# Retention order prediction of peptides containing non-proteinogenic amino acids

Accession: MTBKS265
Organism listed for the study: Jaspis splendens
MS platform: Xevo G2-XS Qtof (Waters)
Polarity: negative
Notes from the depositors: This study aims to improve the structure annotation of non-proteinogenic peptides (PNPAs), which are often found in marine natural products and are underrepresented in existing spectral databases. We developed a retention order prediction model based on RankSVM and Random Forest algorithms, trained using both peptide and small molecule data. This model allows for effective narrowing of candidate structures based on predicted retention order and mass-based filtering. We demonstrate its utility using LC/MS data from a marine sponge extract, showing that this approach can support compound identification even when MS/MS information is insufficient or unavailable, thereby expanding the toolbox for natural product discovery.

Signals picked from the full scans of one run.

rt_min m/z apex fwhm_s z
2.70 300.046 4.1e2 1 -
2.70 166.996 4.1e2 2 -
2.71 167.000 3.5e2 1 -
2.71 146.938 3.3e2 2 -
2.71 625.125 5.6e2 1 -
2.71 757.168 5.0e2 1 -
2.71 135.045 3.3e2 2 -
2.72 297.099 5.1e2 1 -
2.72 135.049 3.7e2 1 -
2.72 742.183 2.9e2 2 -
2.72 359.961 2.7e2 0 -
2.72 757.186 3.0e2 2 -
2.72 438.053 2.7e2 2 -
2.73 625.127 3.6e2 1 -
2.74 319.093 6.2e2 1 -
2.74 562.012 3.1e2 1 -
2.74 857.173 2.7e2 1 -
2.75 741.202 6.4e2 1 -
2.75 299.056 6.3e2 1 -
2.75 388.045 2.9e2 1 -
2.75 169.021 4.1e2 1 -
2.75 319.083 4.0e2 3 -
2.75 743.205 4.1e2 3 -
2.75 562.024 2.6e2 1 -
2.76 625.156 4.9e2 1 -
2.76 742.199 2.8e2 0 -
2.76 773.197 2.8e2 1 -
2.76 206.042 3.3e2 1 -
2.76 741.184 5.7e2 3 1
2.76 153.018 3.3e2 2 -
2.76 562.012 3.1e2 1 -
2.76 575.125 2.6e2 2 -
2.77 343.104 3.3e2 1 -
2.77 625.135 3.0e2 2 -
2.77 561.067 5.9e2 2 -
2.77 206.047 5.0e2 2 -
2.78 577.135 7.1e2 1 -
2.78 741.190 4.4e2 2 -
2.78 562.011 3.8e2 0 -
2.78 387.058 3.6e2 1 -
